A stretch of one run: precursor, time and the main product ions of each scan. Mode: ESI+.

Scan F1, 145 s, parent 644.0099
125.9860;5%|141.9582;8%|159.9692;4%|173.0785;4%|194.1175;6%|217.1045;7%|622.0290;100%|623.0318;14%|644.0106;12%

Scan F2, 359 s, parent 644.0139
203.1802;4%|283.0190;100%|284.0231;7%|361.2737;17%|362.2782;4%

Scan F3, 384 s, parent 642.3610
140.0698;10%|152.0705;9%|188.0916;33%|206.1017;10%|339.2899;100%|340.2917;24%|463.2236;8%|540.3085;18%|558.3192;34%|559.3226;12%

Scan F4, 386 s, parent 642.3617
140.0716;11%|188.0918;36%|339.2899;100%|340.2924;27%|459.2447;10%|518.3195;14%|540.3110;17%|541.3107;9%|558.3192;42%|559.3250;14%

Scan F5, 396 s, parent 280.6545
86.0976;26%|104.1072;57%|112.9908;37%|124.9996;28%|136.9318;34%|154.9408;18%|162.9478;22%|180.9604;20%|184.0733;100%|210.9674;17%

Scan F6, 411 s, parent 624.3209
265.0087;7%|283.0190;22%|341.3054;21%|342.3085;6%|443.2531;18%|444.2557;4%|461.2655;7%|540.0056;10%|622.0284;100%|624.3192;9%

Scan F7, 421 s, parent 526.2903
104.1080;18%|124.9989;10%|167.9795;16%|184.0735;100%|341.3038;48%|342.3106;11%|465.2341;68%|466.2364;21%|524.3685;15%|526.2862;35%

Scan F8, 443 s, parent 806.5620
146.9823;14%|184.0732;100%|623.5012;13%|624.5097;8%|747.4940;9%|748.5043;5%|806.5657;15%

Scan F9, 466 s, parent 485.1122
123.0420;5%|485.1109;100%

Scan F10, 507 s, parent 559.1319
184.0717;1%|200.9525;1%|216.9245;1%|223.0635;2%|226.9518;1%|300.0663;2%|356.0764;1%|357.0646;2%|559.1310;100%

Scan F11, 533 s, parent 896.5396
146.9816;22%|184.0742;16%|623.5043;11%|645.4854;41%|646.4896;14%|769.4771;38%|770.4845;27%|828.5519;100%|829.5588;55%|830.5588;14%

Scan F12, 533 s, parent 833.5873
146.9817;18%|184.0733;100%|646.4888;9%|647.4920;11%|649.5174;16%|650.5193;6%|771.4861;10%|773.5106;10%|830.5592;15%|833.5858;9%

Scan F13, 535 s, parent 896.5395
146.9821;25%|645.4860;48%|646.4902;20%|769.4764;37%|770.4832;24%|771.4855;9%|828.5507;100%|829.5504;55%|830.5593;15%|832.5828;10%

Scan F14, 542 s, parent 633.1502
158.9644;3%|184.0744;2%|193.0824;1%|197.0768;2%|226.9514;7%|291.8983;1%|294.8656;2%|355.0681;1%|631.4976;1%|633.1506;100%

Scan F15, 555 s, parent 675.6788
100.0751;8%|184.0740;21%|200.9527;59%|212.1992;9%|321.3160;25%|322.3178;11%|336.9271;8%|338.3427;100%|339.3462;26%|404.9153;8%

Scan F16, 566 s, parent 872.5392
146.9813;18%|621.4849;44%|622.4884;19%|623.4987;17%|745.4760;41%|746.4825;16%|747.4902;13%|804.5475;100%|805.5532;50%|806.5666;37%

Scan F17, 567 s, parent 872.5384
146.9819;23%|621.4855;48%|622.4901;17%|623.4977;12%|745.4767;50%|746.4802;19%|804.5490;100%|805.5544;49%|806.5627;41%|807.5676;14%

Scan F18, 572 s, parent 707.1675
125.0009;3%|184.0728;50%|185.0772;5%|200.9511;11%|216.9243;2%|226.9516;7%|336.9337;3%|355.0685;3%|705.3585;2%|707.1685;100%

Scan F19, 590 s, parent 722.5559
137.0590;3%|158.9646;9%|184.0760;6%|200.9500;7%|216.9233;9%|226.9517;14%|242.9463;3%|310.9226;3%|578.5142;5%|722.5534;100%

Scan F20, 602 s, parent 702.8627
90.9759;6%|123.0414;6%|158.9638;27%|184.0720;10%|200.9515;11%|226.9519;100%|227.9548;5%|362.9252;19%

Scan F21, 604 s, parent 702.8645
90.9757;6%|158.9637;21%|184.0732;9%|200.9522;10%|216.9232;6%|226.9519;100%|227.9543;5%|294.9437;8%|362.9272;17%|430.9092;4%

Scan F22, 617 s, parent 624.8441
90.9773;5%|158.9637;14%|200.9536;9%|216.9214;15%|226.9520;31%|540.0060;15%|558.0219;4%|622.0287;100%|623.0350;16%

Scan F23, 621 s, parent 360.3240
90.9769;100%|158.9635;51%|159.9688;6%|226.9517;31%|340.2320;5%

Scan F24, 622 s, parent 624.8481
90.9768;4%|158.9644;13%|200.9524;8%|216.9231;19%|218.9204;6%|226.9518;28%|540.0064;8%|622.0294;100%|623.0342;15%

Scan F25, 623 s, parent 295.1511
90.9770;100%|158.9652;40%|163.0735;5%|179.0684;21%|226.9523;12%|235.0934;10%|235.1289;9%|237.1105;24%|293.1346;16%|293.1715;10%

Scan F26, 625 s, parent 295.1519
90.9765;100%|123.0420;6%|158.9629;34%|179.0687;11%|226.9523;10%|235.0963;8%|237.1103;15%|295.1545;7%

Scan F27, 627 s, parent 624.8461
90.9764;5%|158.9646;9%|200.9524;6%|216.9236;17%|218.9198;5%|226.9518;24%|540.0070;8%|622.0293;100%|623.0312;11%

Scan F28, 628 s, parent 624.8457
90.9762;4%|158.9632;14%|200.9509;8%|216.9219;18%|218.9191;9%|226.9517;25%|540.0036;10%|622.0284;100%|623.0329;17%

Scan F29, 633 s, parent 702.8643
90.9770;13%|158.9645;27%|216.9251;4%|226.9518;100%|227.9524;4%|294.9414;7%|362.9257;15%|430.9108;6%

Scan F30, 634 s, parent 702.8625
90.9763;7%|158.9638;22%|200.9523;5%|216.9225;4%|226.9515;100%|294.9411;7%|362.9270;13%|430.9099;5%

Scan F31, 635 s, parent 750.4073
226.9517;7%|709.3803;100%|710.3832;50%|711.3796;54%|712.3818;18%|713.3868;4%

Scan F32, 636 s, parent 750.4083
226.9521;5%|709.3809;100%|710.3837;49%|711.3804;53%|712.3831;17%

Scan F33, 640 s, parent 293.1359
90.9769;100%|158.9644;25%|179.0675;12%|223.0895;5%|226.9527;11%|235.0922;5%|235.1296;6%|237.1091;9%

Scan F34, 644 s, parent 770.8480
158.9647;17%|200.9512;5%|216.9244;5%|226.9517;100%|294.9377;7%|362.9257;30%|430.9113;13%

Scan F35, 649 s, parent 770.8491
90.9769;4%|158.9655;17%|226.9517;100%|294.9393;7%|362.9265;20%|430.9161;10%

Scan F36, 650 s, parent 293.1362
90.9768;100%|158.9642;41%|179.0673;13%|180.0773;5%|195.1000;6%|226.9530;11%|235.0943;6%|235.1315;4%|237.1079;13%|293.1365;9%

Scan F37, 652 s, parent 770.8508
90.9758;4%|158.9646;18%|200.9510;6%|216.9259;6%|226.9516;100%|294.9409;8%|362.9256;25%|430.9110;13%

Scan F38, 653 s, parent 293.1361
90.9772;100%|123.0419;7%|158.9643;30%|179.0690;11%|237.1116;15%|293.1340;7%

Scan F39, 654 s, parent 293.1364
90.9770;100%|123.0406;5%|158.9644;38%|179.0676;7%|226.9521;11%|237.1063;11%|293.1355;12%

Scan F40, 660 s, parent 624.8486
90.9764;12%|158.9638;20%|200.9523;11%|216.9224;26%|218.9187;12%|226.9521;51%|352.8977;6%|540.0073;9%|622.0303;100%|623.0275;16%

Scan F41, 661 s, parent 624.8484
90.9765;6%|158.9648;28%|200.9526;14%|216.9235;35%|218.9215;8%|226.9525;47%|352.8958;6%|540.0086;13%|622.0296;100%|623.0336;17%

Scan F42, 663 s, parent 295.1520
90.9771;100%|123.0411;4%|158.9647;22%|179.0680;25%|226.9513;9%|235.0947;6%|237.1099;15%

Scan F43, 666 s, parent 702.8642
90.9761;7%|158.9642;24%|226.9519;100%|294.9399;4%|362.9265;17%|430.9127;4%

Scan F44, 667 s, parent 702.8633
90.9762;7%|158.9634;21%|226.9517;100%|294.9384;6%|362.9278;16%|430.9153;5%

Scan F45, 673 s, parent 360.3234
90.9764;100%|158.9632;41%|226.9516;22%

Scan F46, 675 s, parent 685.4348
685.4349;100%

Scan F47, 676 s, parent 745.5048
83.0600;100%|84.0643;7%|158.9641;14%|200.9529;55%|226.9502;32%|336.9291;29%|404.9171;9%|685.4326;22%|686.4401;9%|709.3820;9%

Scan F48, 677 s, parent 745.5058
83.0606;52%|90.9763;9%|158.9639;16%|200.9518;100%|216.9218;7%|226.9514;37%|336.9278;29%|404.9107;12%|685.4387;7%|709.3750;12%

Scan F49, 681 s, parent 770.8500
90.9763;6%|158.9640;15%|226.9512;100%|227.9551;4%|294.9392;6%|362.9258;26%|430.9132;15%

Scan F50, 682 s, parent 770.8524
90.9771;8%|158.9639;20%|226.9521;100%|227.9567;4%|294.9386;6%|362.9273;20%|430.9142;15%

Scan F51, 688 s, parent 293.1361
90.9766;100%|158.9635;38%|179.0669;6%|195.1049;5%|226.9520;10%|235.0961;7%|237.1105;17%|293.1391;5%

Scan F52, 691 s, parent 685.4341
158.9639;4%|200.9529;5%|216.9240;4%|226.9524;15%|615.4952;92%|616.5009;37%|617.5023;8%|685.4343;100%

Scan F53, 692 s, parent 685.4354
90.9761;6%|158.9650;6%|200.9529;4%|216.9234;5%|226.9515;16%|615.4962;91%|616.4997;29%|617.5011;10%|685.4333;100%

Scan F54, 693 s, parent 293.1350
90.9767;100%|158.9645;26%|179.0677;16%|226.9516;9%|235.0935;8%|237.1076;9%|291.1203;6%|293.1328;6%

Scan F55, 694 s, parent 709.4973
90.9768;5%|158.9644;8%|200.9536;9%|216.9243;5%|226.9522;12%|641.5105;100%|642.5144;39%|643.5187;7%|707.4918;4%

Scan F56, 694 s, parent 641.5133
158.9641;23%|200.9504;17%|211.0933;8%|216.9227;20%|223.0905;9%|226.9527;45%|230.9824;7%|253.1042;9%|437.1914;8%|641.5120;100%

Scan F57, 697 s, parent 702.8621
90.9769;7%|158.9636;26%|226.9512;100%|294.9375;4%|362.9260;12%|430.9130;6%

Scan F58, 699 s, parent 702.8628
90.9760;5%|158.9639;27%|226.9513;100%|294.9383;7%|362.9243;16%|430.9118;5%

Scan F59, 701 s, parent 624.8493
90.9776;10%|158.9644;24%|200.9522;10%|216.9225;23%|226.9523;44%|264.2691;10%|477.9886;6%|540.0080;10%|622.0281;100%|623.0319;19%

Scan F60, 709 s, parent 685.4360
158.9640;18%|172.9799;3%|181.0837;4%|200.9513;6%|216.9246;8%|218.9193;4%|226.9506;28%|251.0887;3%|683.6317;11%|685.4362;100%

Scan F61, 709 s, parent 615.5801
90.9764;3%|123.0404;4%|158.9634;10%|216.9224;4%|226.9522;15%|251.1274;4%|343.2252;4%|362.9254;4%|613.5504;5%|615.5813;100%

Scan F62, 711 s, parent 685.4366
90.9751;4%|123.0430;7%|158.9649;14%|200.9487;4%|216.9224;6%|223.0953;7%|226.9510;28%|227.9575;3%|683.6182;4%|685.4357;100%

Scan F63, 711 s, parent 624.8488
90.9765;12%|123.0412;7%|158.9640;23%|200.9535;16%|216.9232;22%|226.9512;54%|477.9954;6%|540.0081;13%|622.0300;100%|623.0316;19%

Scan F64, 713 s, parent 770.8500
158.9636;14%|226.9514;100%|294.9396;6%|362.9263;26%|430.9131;14%

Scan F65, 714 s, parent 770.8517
158.9644;17%|226.9519;100%|227.9542;5%|294.9393;9%|362.9259;26%|430.9120;15%

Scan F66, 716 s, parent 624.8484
90.9764;8%|158.9642;32%|200.9520;12%|216.9241;37%|218.9192;12%|226.9514;58%|477.9883;7%|540.0093;11%|622.0275;100%|623.0255;14%

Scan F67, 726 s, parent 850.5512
146.9818;50%|597.4846;20%|599.5024;26%|721.4777;24%|723.4907;35%|724.4968;17%|780.5499;63%|781.5543;30%|782.5659;100%|783.5688;48%

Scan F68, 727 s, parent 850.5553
146.9819;51%|597.4872;19%|599.5042;25%|721.4774;27%|723.4938;36%|724.4981;15%|780.5530;60%|781.5551;30%|782.5674;100%|783.5713;49%

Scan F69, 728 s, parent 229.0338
144.9822;7%|146.9800;5%|162.9928;100%|163.9958;6%|164.9909;60%|172.9881;54%|174.9865;34%

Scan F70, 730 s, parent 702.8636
90.9756;5%|158.9639;22%|226.9515;100%|227.9556;4%|294.9387;5%|362.9258;15%|430.9153;5%

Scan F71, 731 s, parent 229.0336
90.9767;10%|144.9829;6%|162.9929;100%|164.9906;53%|172.9882;45%|174.9865;33%

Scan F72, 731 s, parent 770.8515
90.9771;7%|158.9641;22%|184.0734;5%|226.9519;100%|227.9544;5%|280.8956;11%|282.8898;5%|294.9409;6%|362.9250;22%|430.9135;10%

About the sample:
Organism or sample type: Mus musculus
Acquired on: maXis
Preparation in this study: Frozen tissue extracted with methanol-water (4:1); reverse phase C18 LC-MS/MS, positive electrospray, maXis II QTOF.
Study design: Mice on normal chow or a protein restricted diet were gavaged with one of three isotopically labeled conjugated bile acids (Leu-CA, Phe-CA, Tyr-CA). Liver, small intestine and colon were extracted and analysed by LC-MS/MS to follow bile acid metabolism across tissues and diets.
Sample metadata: treatment: gavage of labeled Leu-CA; extract: methanol-water (4:1); latitude and longitude as deposited: 32.88 N, 117.23 W; material: liver; sex: female; method: C18 reverse phase, ESI positive, maXis II; medium: normal chow
Dataset: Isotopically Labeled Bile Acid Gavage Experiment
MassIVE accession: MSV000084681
